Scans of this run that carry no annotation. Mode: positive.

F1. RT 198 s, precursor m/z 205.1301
95.928   9 | 113.878   7 | 139.089   9 | 144.000   8 | 145.062   7 | 155.054   8 | 171.100   11 | 173.055   7 | 175.074   7 | 178.119   23 | 178.163   8 | 195.098   9 | 196.130   9 | 205.131   100

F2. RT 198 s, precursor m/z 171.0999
95.085   53 | 108.069   33 | 110.975   42 | 113.075   15 | 125.092   60 | 126.123   41 | 127.149   25 | 128.037   20 | 132.010   100 | 133.007   23 | 150.018   34 | 153.961   48 | 161.084   56 | 169.147   54

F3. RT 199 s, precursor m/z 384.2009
169.064   12 | 188.106   20 | 203.067   13 | 210.122   11 | 223.096   12 | 251.094   11 | 268.094   14 | 300.819   11 | 304.058   14 | 356.113   12 | 373.211   14 | 381.255   12 | 382.200   12 | 384.206   100

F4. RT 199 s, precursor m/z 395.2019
111.979   28 | 177.089   37 | 207.100   35 | 211.089   44 | 217.050   30 | 217.108   35 | 219.010   32 | 231.192   41 | 241.057   30 | 302.156   38 | 355.156   28 | 356.199   34 | 392.257   30 | 395.204   100

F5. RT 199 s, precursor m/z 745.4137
205.263   21 | 211.069   19 | 283.096   19 | 320.186   18 | 324.119   17 | 342.079   23 | 367.023   19 | 377.201   22 | 401.128   21 | 690.674   33 | 723.885   25 | 730.659   19 | 743.160   26 | 745.420   100

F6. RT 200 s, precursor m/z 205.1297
74.951   10 | 116.053   11 | 144.004   13 | 156.042   11 | 157.997   10 | 163.076   10 | 178.118   50 | 179.116   11 | 181.956   12 | 188.065   10 | 189.107   12 | 194.984   10 | 203.033   11 | 205.129   100

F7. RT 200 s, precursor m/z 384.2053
133.087   49 | 140.088   24 | 146.099   30 | 149.100   24 | 161.056   30 | 166.087   35 | 181.039   29 | 211.095   23 | 217.026   24 | 221.136   26 | 295.208   26 | 368.859   41 | 374.211   31 | 384.204   100

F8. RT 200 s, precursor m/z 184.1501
97.966   41 | 98.965   39 | 98.983   43 | 109.110   5 | 118.944   35 | 127.016   53 | 128.025   44 | 128.052   44 | 141.950   28 | 156.136   100 | 159.970   32 | 165.087   41 | 172.072   46 | 180.014   17

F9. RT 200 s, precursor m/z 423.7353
133.067   66 | 149.139   62 | 155.801   79 | 197.941   61 | 218.080   100 | 267.000   75 | 295.198   82 | 305.156   74 | 378.164   79 | 383.177   69 | 387.114   69 | 391.138   64 | 409.196   75 | 415.728   79

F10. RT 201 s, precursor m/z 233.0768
127.003   16 | 140.102   15 | 149.942   15 | 173.099   22 | 185.097   13 | 191.011   13 | 191.942   21 | 194.001   14 | 194.093   13 | 195.140   14 | 208.937   19 | 231.098   17 | 231.183   15 | 233.079   100

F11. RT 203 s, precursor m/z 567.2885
140.048   93 | 186.078   98 | 265.164   95 | 309.160   100 | 317.194   83 | 322.158   80 | 359.116   83 | 387.137   83 | 475.275   80 | 503.034   92 | 507.042   97 | 553.864   83 | 559.033   81 | 564.273   81

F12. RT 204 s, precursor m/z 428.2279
107.072   17 | 188.107   19 | 199.181   17 | 205.086   15 | 267.104   17 | 294.149   17 | 317.176   22 | 327.218   17 | 391.177   18 | 422.230   17 | 425.208   20 | 426.263   19 | 426.720   18 | 428.231   100

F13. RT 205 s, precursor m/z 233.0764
151.072   28 | 176.964   38 | 208.937   24 | 216.051   32 | 219.133   6 | 220.122   20 | 220.920   22 | 229.075   29 | 230.956   25 | 231.089   38 | 233.077   100

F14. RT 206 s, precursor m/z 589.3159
212.073   64 | 263.015   62 | 462.651   93 | 473.372   64 | 490.234   62 | 548.010   59 | 565.692   93 | 578.303   88 | 579.786   73 | 579.834   59 | 581.330   100 | 586.052   69 | 586.721   62 | 587.309   61

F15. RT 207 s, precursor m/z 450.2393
131.083   12 | 164.926   12 | 232.140   15 | 371.229   18 | 394.245   12 | 421.228   14 | 431.717   16 | 435.119   16 | 439.757   16 | 440.268   14 | 445.547   13 | 448.231   12 | 448.277   14 | 450.243   100

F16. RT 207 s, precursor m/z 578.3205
97.889   51 | 120.079   46 | 128.907   59 | 217.108   54 | 230.122   48 | 283.086   65 | 372.991   49 | 387.215   67 | 415.221   51 | 429.107   47 | 450.133   71 | 460.273   47 | 574.621   100 | 576.759   51

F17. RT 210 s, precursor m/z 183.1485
97.966   18 | 97.991   12 | 99.060   14 | 113.967   14 | 139.977   14 | 141.959   28 | 145.112   14 | 147.097   12 | 156.139   100 | 157.143   14 | 158.140   12 | 163.111   18 | 181.084   14 | 183.147   47

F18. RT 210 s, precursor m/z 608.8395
327.162   72 | 343.033   66 | 428.164   65 | 475.249   64 | 525.386   57 | 553.512   60 | 558.351   59 | 568.142   69 | 591.359   50 | 600.332   69 | 600.831   100 | 603.310   84 | 606.352   70 | 607.198   59

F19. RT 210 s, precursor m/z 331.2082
118.950   53 | 120.082   98 | 123.064   47 | 179.126   98 | 195.109   100 | 207.946   53 | 217.035   49 | 287.133   68 | 295.136   70 | 304.204   56 | 329.115   53

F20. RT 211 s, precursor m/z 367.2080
125.030   29 | 132.008   42 | 195.095   30 | 203.022   40 | 205.129   42 | 215.084   50 | 251.132   33 | 288.152   29 | 297.171   44 | 298.125   38 | 298.957   31 | 358.121   36 | 365.236   61 | 367.205   100

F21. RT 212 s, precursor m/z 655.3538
105.049   38 | 137.061   42 | 160.098   42 | 221.103   35 | 527.634   38 | 601.542   39 | 634.126   54 | 644.355   39 | 645.387   35 | 650.087   42 | 653.146   35 | 653.215   35 | 653.365   39 | 655.356   100

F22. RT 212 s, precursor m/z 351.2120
89.093   12 | 131.885   14 | 191.110   15 | 221.041   16 | 221.100   17 | 225.006   12 | 235.103   12 | 256.048   12 | 294.176   13 | 307.110   22 | 321.248   22 | 329.082   14 | 349.198   12 | 351.210   100

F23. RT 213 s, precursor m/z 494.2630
188.104   34 | 245.185   39 | 298.170   43 | 302.059   44 | 303.136   38 | 331.143   50 | 366.139   35 | 388.180   48 | 450.016   38 | 479.916   44 | 491.279   51 | 491.774   33 | 492.286   36 | 494.264   100

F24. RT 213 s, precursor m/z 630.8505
155.002   64 | 277.170   82 | 309.671   53 | 502.156   75 | 530.270   54 | 552.268   82 | 556.354   54 | 597.804   68 | 612.053   66 | 618.833   100 | 623.326   58 | 628.141   83 | 628.210   67 | 630.855   71

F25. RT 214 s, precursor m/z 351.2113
164.038   21 | 175.116   24 | 206.994   32 | 249.077   30 | 273.903   28 | 281.114   22 | 286.101   21 | 293.170   25 | 307.120   28 | 340.208   22 | 349.169   24 | 349.197   30 | 349.228   22 | 351.214   100

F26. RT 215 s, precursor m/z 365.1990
141.962   57 | 245.185   56 | 265.143   57 | 307.197   64 | 309.118   60 | 317.198   61 | 319.179   64 | 324.190   70 | 327.154   57 | 347.916   62 | 362.689   66 | 363.133   49 | 363.228   64 | 365.199   100

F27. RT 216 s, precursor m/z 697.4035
330.065   66 | 383.215   82 | 393.227   72 | 433.191   69 | 445.938   95 | 553.803   85 | 604.225   83 | 615.233   77 | 642.285   78 | 667.434   71 | 685.364   82 | 689.695   71 | 693.909   100 | 695.389   66

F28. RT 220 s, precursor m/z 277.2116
130.090   100 | 195.134   98 | 205.040   56 | 208.935   76 | 217.076   64 | 218.098   73 | 218.921   65 | 259.089   82

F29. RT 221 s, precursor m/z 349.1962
166.086   30 | 209.099   34 | 209.894   33 | 237.127   26 | 253.167   37 | 288.939   32 | 291.037   34 | 307.273   41 | 327.157   28 | 334.713   44 | 340.359   37 | 347.174   89 | 347.267   23 | 349.198   100

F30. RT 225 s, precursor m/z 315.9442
107.047   73 | 169.984   85 | 191.966   100 | 201.008   69 | 209.951   89 | 211.069   69 | 213.115   85 | 217.948   82 | 218.927   89 | 267.963   73 | 283.146   71 | 291.044   85 | 292.033   73 | 301.215   73

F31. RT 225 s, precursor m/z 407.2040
123.044   31 | 169.067   34 | 197.024   38 | 307.182   33 | 309.181   35 | 317.105   36 | 350.169   34 | 355.118   37 | 367.961   28 | 369.104   39 | 404.275   30 | 404.675   32 | 405.183   32 | 407.210   100

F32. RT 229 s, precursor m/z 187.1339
87.105   41 | 97.067   54 | 99.060   37 | 127.090   35 | 145.104   46 | 163.118   67 | 171.130   35 | 183.130   39 | 185.117   43 | 187.132   100

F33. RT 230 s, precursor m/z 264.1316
115.056   52 | 143.997   79 | 161.031   100 | 172.035   23 | 188.983   61 | 205.091   33 | 205.131   71 | 243.914   72 | 245.075   72 | 247.101   57 | 261.033   59

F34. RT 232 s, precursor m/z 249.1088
126.049   34 | 153.119   43 | 156.886   27 | 160.910   43 | 163.032   23 | 167.106   31 | 172.942   22 | 183.139   40 | 190.942   28 | 197.989   27 | 221.959   32 | 226.953   36 | 233.154   26 | 249.105   100

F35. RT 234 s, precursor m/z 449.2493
137.017   45 | 227.131   43 | 228.100   48 | 238.785   49 | 241.076   44 | 259.130   41 | 268.091   43 | 287.152   43 | 291.180   43 | 295.204   100 | 337.923   59 | 361.969   48 | 412.213   45 | 435.277   43

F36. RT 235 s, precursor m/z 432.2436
159.082   25 | 193.090   24 | 223.093   25 | 224.010   24 | 240.113   34 | 256.073   24 | 300.166   26 | 377.115   25 | 399.225   25 | 406.198   30 | 411.216   26 | 414.230   24 | 416.341   24 | 432.243   100

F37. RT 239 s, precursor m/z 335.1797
145.059   65 | 149.051   75 | 150.105   83 | 229.078   73 | 253.063   100 | 267.166   81 | 283.032   92 | 290.172   85 | 314.054   77 | 318.166   92 | 319.160   83 | 333.134   71 | 333.171   71 | 333.243   65

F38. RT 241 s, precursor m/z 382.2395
143.107   80 | 191.104   100 | 200.015   91 | 219.118   93 | 295.187   95 | 310.112   86 | 340.949   95 | 342.248   89 | 345.355   80 | 352.019   84 | 355.177   89 | 364.249   86 | 365.236   91 | 380.207   82

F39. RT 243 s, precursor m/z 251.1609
108.032   16 | 135.053   7 | 165.128   15 | 173.070   25 | 173.138   16 | 191.080   21 | 203.084   23 | 208.983   20 | 234.149   14 | 235.127   14 | 245.107   15 | 249.108   15 | 249.144   12 | 251.161   100

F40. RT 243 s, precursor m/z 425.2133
147.075   72 | 163.078   93 | 185.124   95 | 202.022   66 | 225.113   74 | 232.295   66 | 249.067   70 | 281.184   70 | 335.168   59 | 339.229   79 | 356.214   57 | 379.663   64 | 405.188   79 | 423.235   100

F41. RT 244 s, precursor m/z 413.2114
95.049   24 | 137.098   28 | 162.071   17 | 251.148   15 | 252.161   20 | 271.123   18 | 275.202   21 | 333.058   15 | 343.151   20 | 351.288   16 | 359.229   17 | 411.179   15 | 411.280   15 | 413.213   100

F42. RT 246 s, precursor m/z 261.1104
130.999   29 | 142.017   29 | 163.032   41 | 194.162   27 | 214.180   37 | 217.044   28 | 233.850   24 | 241.107   34 | 243.092   29 | 243.228   48 | 243.253   17 | 244.173   41 | 258.141   23 | 261.111   100

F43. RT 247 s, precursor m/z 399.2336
181.119   27 | 200.858   27 | 220.216   22 | 231.134   25 | 251.119   22 | 296.142   23 | 337.932   23 | 383.208   21 | 384.241   34 | 385.252   24 | 397.213   50 | 397.278   23 | 397.318   21 | 399.234   100

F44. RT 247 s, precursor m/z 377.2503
125.099   32 | 187.106   45 | 217.156   48 | 220.136   39 | 231.107   31 | 234.106   33 | 235.128   43 | 251.135   33 | 317.166   45 | 337.929   30 | 339.933   40 | 359.245   100 | 375.235   35 | 375.262   28

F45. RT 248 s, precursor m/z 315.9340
128.010   26 | 149.054   24 | 155.143   22 | 188.934   19 | 190.942   19 | 206.943   38 | 212.201   100 | 214.212   20 | 232.941   25 | 259.887   29 | 268.980   25 | 271.199   23 | 277.150   28 | 313.162   20

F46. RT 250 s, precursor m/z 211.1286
107.084   21 | 133.025   26 | 135.115   21 | 146.875   13 | 161.134   23 | 195.137   21 | 209.078   19 | 209.124   21 | 209.182   18 | 211.128   100

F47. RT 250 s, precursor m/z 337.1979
100.909   32 | 124.121   23 | 183.227   25 | 211.202   21 | 212.206   16 | 220.180   24 | 256.134   30 | 258.189   26 | 269.095   18 | 278.919   26 | 306.276   18 | 335.182   42 | 335.259   19 | 337.199   100

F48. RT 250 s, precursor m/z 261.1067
115.976   16 | 128.989   19 | 138.032   7 | 192.938   12 | 197.082   8 | 223.057   12 | 241.094   10 | 258.896   16 | 259.114   14 | 261.108   100

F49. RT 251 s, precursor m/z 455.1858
176.851   15 | 191.112   15 | 202.053   18 | 225.146   17 | 253.208   19 | 361.242   14 | 393.033   16 | 393.353   16 | 427.460   14 | 441.268   17 | 444.031   15 | 444.149   14 | 453.203   25 | 455.190   100

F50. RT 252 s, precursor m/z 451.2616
175.042   63 | 215.043   67 | 250.161   56 | 250.949   59 | 263.124   60 | 273.086   53 | 318.155   53 | 402.460   59 | 423.035   63 | 433.261   64 | 439.843   100 | 448.855   58 | 449.243   60 | 449.458   64

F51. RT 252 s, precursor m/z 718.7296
109.102   84 | 221.138   100 | 269.131   67 | 280.227   75 | 307.130   86 | 331.179   73 | 339.101   80 | 494.230   80 | 567.665   69 | 622.039   84 | 648.205   72 | 665.214   75 | 679.405   69 | 716.395   97

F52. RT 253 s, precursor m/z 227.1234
111.117   16 | 157.123   19 | 158.974   11 | 189.129   12 | 191.170   18 | 192.195   12 | 206.940   16 | 207.100   11 | 208.170   12 | 209.098   18 | 211.187   11 | 216.938   12 | 224.860   17 | 227.124   100

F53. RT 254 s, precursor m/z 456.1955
163.007   41 | 165.976   41 | 254.141   43 | 277.949   40 | 345.163   41 | 379.186   47 | 395.852   39 | 419.156   39 | 424.888   40 | 453.203   70 | 453.306   41 | 453.336   45 | 454.216   48 | 456.196   100

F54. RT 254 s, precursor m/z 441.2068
185.126   10 | 237.198   13 | 286.131   9 | 297.191   10 | 319.061   10 | 366.950   10 | 383.290   10 | 400.271   10 | 407.085   14 | 423.249   11 | 438.209   12 | 438.322   13 | 439.280   10 | 441.210   100

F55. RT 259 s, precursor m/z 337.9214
175.034   100 | 197.021   81 | 219.101   90 | 240.724   79 | 274.694   98 | 276.981   69 | 281.167   65 | 290.131   71 | 295.102   77 | 311.056   67 | 319.182   54 | 335.204   69 | 336.178   62 | 336.244   77

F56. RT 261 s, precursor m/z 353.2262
123.042   7 | 123.084   8 | 132.940   7 | 161.140   7 | 191.027   7 | 239.170   7 | 253.937   7 | 283.163   9 | 285.169   8 | 288.922   8 | 311.189   12 | 351.149   8 | 351.217   22 | 353.229   100

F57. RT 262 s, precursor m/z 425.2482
195.137   18 | 217.140   18 | 225.077   22 | 226.121   20 | 288.195   18 | 341.858   21 | 343.158   24 | 361.201   19 | 381.196   22 | 385.123   19 | 394.115   17 | 418.736   20 | 423.231   47 | 425.243   100

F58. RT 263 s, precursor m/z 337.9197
124.057   98 | 134.115   30 | 229.093   75 | 232.152   82 | 254.054   79 | 261.146   68 | 262.921   30 | 299.150   73 | 301.212   43 | 309.706   48 | 313.081   66 | 332.183   100 | 336.174   77 | 336.222   39

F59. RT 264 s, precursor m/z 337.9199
112.027   82 | 238.874   55 | 249.098   75 | 251.921   20 | 285.139   57 | 291.696   73 | 292.226   50 | 298.678   54 | 304.231   79 | 317.676   71 | 336.172   62 | 336.236   59 | 337.924   100

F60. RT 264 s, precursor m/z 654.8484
210.110   37 | 243.113   26 | 264.146   33 | 337.189   35 | 337.923   100 | 338.912   27 | 339.919   66 | 341.920   51 | 349.879   29 | 355.891   26 | 566.795   30 | 600.312   29 | 652.225   34 | 652.346   31

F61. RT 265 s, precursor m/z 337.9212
107.084   70 | 135.000   83 | 189.770   100 | 239.121   73 | 254.087   76 | 285.193   94 | 288.922   76 | 293.187   79 | 293.985   83 | 298.070   70 | 304.885   75 | 308.989   75 | 319.186   87 | 319.215   81

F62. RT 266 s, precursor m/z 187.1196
125.987   38 | 127.108   54 | 128.948   31 | 132.088   34 | 145.103   22 | 185.116   41 | 187.120   100

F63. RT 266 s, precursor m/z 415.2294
111.077   18 | 135.084   18 | 143.065   16 | 152.060   20 | 188.932   16 | 189.120   16 | 211.127   21 | 353.230   16 | 381.184   18 | 397.185   17 | 398.235   23 | 412.241   17 | 413.212   16 | 415.234   100

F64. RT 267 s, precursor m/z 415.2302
107.084   12 | 123.077   15 | 125.095   16 | 171.101   25 | 173.102   17 | 228.263   13 | 253.076   13 | 292.891   13 | 297.016   17 | 341.995   17 | 370.149   13 | 398.227   13 | 410.990   12 | 415.232   100

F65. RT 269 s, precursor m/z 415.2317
125.090   34 | 126.094   41 | 147.022   44 | 171.094   49 | 187.125   34 | 200.199   41 | 200.943   42 | 227.129   58 | 270.141   43 | 277.230   67 | 287.281   50 | 353.159   36 | 379.240   45 | 415.232   100

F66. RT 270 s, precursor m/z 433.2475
125.099   19 | 165.830   17 | 191.071   17 | 202.758   17 | 217.114   17 | 227.129   72 | 245.144   32 | 351.209   21 | 393.985   18 | 397.233   27 | 401.718   19 | 415.235   100 | 416.231   29 | 433.252   37

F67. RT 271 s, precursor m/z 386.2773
101.061   22 | 122.068   18 | 135.053   17 | 135.115   17 | 182.092   25 | 187.040   17 | 251.107   18 | 254.226   18 | 273.194   18 | 295.105   21 | 304.207   18 | 349.213   20 | 357.187   23 | 386.281   100

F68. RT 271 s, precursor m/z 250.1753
119.002   35 | 150.095   38 | 176.036   26 | 192.041   40 | 247.177   18 | 248.082   34 | 250.176   100

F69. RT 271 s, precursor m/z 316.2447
95.083   30 | 127.009   33 | 149.063   32 | 172.942   27 | 202.954   24 | 207.949   24 | 241.165   30 | 250.256   29 | 260.914   27 | 267.928   24 | 269.974   24 | 274.110   22 | 296.190   28 | 316.246   100

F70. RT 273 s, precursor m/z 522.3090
107.047   54 | 132.988   62 | 252.149   100 | 307.186   56 | 317.155   61 | 321.140   56 | 394.257   57 | 462.206   70 | 477.925   66 | 480.975   58 | 501.281   67 | 509.136   56 | 514.278   87 | 519.292   68

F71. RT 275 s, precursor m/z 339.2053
109.102   72 | 137.098   100 | 180.832   69 | 228.106   74 | 237.100   66 | 261.165   76 | 273.145   72 | 277.090   90 | 285.223   62 | 287.962   95 | 303.160   83 | 303.194   66 | 336.142   64 | 337.101   69

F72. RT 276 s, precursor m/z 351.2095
133.106   54 | 158.085   31 | 159.039   30 | 216.918   32 | 250.174   45 | 264.126   28 | 267.026   51 | 269.794   33 | 279.132   37 | 329.194   40 | 333.167   27 | 335.142   40 | 349.195   100 | 349.259   43

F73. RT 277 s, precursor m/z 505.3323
140.074   11 | 146.102   8 | 201.126   7 | 227.118   8 | 246.955   8 | 276.177   7 | 309.174   11 | 391.977   8 | 429.268   8 | 441.272   8 | 445.896   8 | 473.307   7 | 484.312   8 | 505.333   100

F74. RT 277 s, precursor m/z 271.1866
102.968   13 | 123.115   14 | 145.076   13 | 149.088   16 | 189.096   16 | 191.102   18 | 213.016   18 | 227.127   13 | 254.248   14 | 255.151   16 | 269.095   19 | 269.144   23 | 269.183   13 | 271.189   100

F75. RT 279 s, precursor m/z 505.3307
148.049   12 | 197.099   14 | 237.112   16 | 250.181   13 | 279.105   12 | 279.185   14 | 280.227   15 | 311.190   10 | 404.227   12 | 409.240   10 | 484.316   10 | 503.244   11 | 503.306   19 | 505.333   100

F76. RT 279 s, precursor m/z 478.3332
148.078   35 | 164.918   39 | 236.959   33 | 250.178   100 | 251.176   32 | 278.245   38 | 310.106   37 | 338.229   36 | 368.989   37 | 375.251   30 | 398.140   32 | 433.141   34 | 435.135   43 | 475.236   31

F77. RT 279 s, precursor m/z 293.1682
121.072   85 | 172.882   87 | 197.021   81 | 237.137   100 | 258.986   87 | 275.199   65 | 276.207   75 | 291.115   73 | 291.186   85

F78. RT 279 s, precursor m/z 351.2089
100.047   48 | 144.162   27 | 152.863   41 | 225.146   47 | 230.907   34 | 252.127   42 | 269.128   32 | 272.183   58 | 294.179   28 | 331.201   40 | 346.288   24 | 349.194   42 | 349.272   24 | 351.210   100

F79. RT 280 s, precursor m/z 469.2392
151.109   29 | 225.119   17 | 232.134   18 | 267.159   18 | 282.166   17 | 369.203   23 | 382.265   21 | 399.217   19 | 415.196   22 | 466.116   26 | 467.236   19 | 467.252   23 | 467.299   19 | 469.235   100

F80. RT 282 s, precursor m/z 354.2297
171.094   35 | 199.175   29 | 262.970   41 | 263.125   38 | 276.845   49 | 293.163   35 | 329.115   44 | 331.219   38 | 331.299   35 | 332.227   47 | 335.212   32 | 335.274   35 | 352.251   40 | 354.234   100

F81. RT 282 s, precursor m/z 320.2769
102.060   13 | 136.996   12 | 189.090   16 | 208.939   13 | 237.063   12 | 239.121   13 | 255.046   13 | 261.101   11 | 274.216   11 | 302.269   44 | 303.271   24 | 304.148   15 | 313.198   12 | 320.280   100

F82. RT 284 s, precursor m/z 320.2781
171.999   64 | 182.063   49 | 189.041   73 | 203.104   60 | 208.173   55 | 219.201   49 | 238.174   45 | 259.095   83 | 266.256   47 | 300.201   45 | 302.018   51 | 302.272   100 | 311.179   32 | 318.248   31

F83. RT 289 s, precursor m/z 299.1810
117.958   5 | 159.980   5 | 161.863   5 | 175.032   5 | 201.186   6 | 240.100   7 | 240.236   7 | 241.230   6 | 251.129   7 | 257.247   9 | 297.178   6 | 297.202   6 | 297.370   6 | 299.183   100

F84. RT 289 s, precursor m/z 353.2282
154.945   15 | 279.238   16 | 287.159   17 | 291.180   17 | 313.198   16 | 329.736   17 | 332.264   19 | 333.207   16 | 346.085   14 | 346.178   21 | 349.072   24 | 351.154   19 | 351.212   49 | 353.230   100

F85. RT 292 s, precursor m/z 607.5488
206.156   27 | 212.131   36 | 221.144   36 | 242.177   31 | 246.136   27 | 289.037   28 | 302.291   30 | 323.272   100 | 325.105   25 | 325.248   25 | 365.271   35 | 543.565   42 | 543.946   36 | 597.473   27

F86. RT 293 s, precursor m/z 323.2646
140.100   11 | 165.148   13 | 177.858   12 | 262.213   84 | 267.101   12 | 267.257   12 | 277.140   11 | 283.119   11 | 285.280   17 | 285.953   14 | 293.262   13 | 308.244   13 | 321.108   16 | 323.266   100

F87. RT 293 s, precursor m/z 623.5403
109.050   29 | 130.860   28 | 136.073   34 | 169.948   21 | 243.151   33 | 305.166   24 | 309.160   28 | 323.263   100 | 358.682   35 | 379.155   21 | 393.187   26 | 410.263   27 | 439.155   23 | 603.313   25

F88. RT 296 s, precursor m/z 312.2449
117.054   33 | 121.938   25 | 127.007   31 | 144.109   33 | 156.032   31 | 209.118   44 | 219.210   31 | 240.230   39 | 257.131   32 | 266.915   33 | 270.134   26 | 288.124   32 | 310.200   43 | 310.272   100

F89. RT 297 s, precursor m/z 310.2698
159.019   91 | 159.112   85 | 162.076   96 | 177.158   65 | 178.086   82 | 201.087   85 | 207.080   73 | 223.096   100 | 247.242   67 | 265.179   96 | 265.253   71 | 291.129   76 | 300.239   73 | 310.274   93

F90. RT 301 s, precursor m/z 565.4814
126.053   10 | 194.795   11 | 204.263   12 | 284.806   11 | 285.233   12 | 294.242   100 | 295.249   15 | 296.255   12 | 372.226   13 | 417.263   11 | 482.749   13 | 544.814   14 | 545.618   10 | 563.354   15

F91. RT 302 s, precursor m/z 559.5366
102.136   19 | 139.004   19 | 199.096   23 | 233.078   19 | 246.920   21 | 272.179   20 | 272.261   100 | 273.264   28 | 290.185   19 | 331.248   20 | 394.186   20 | 493.213   20 | 498.504   19 | 516.284   28

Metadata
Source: Homo sapiens
Instrument: maXis
Preparation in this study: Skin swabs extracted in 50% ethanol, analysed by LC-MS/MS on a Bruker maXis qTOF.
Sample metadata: time: day 1; material: facial skin swab
Dataset: 3D molecular analysis of skin surface Time Course -man-Face. MS/MS Data
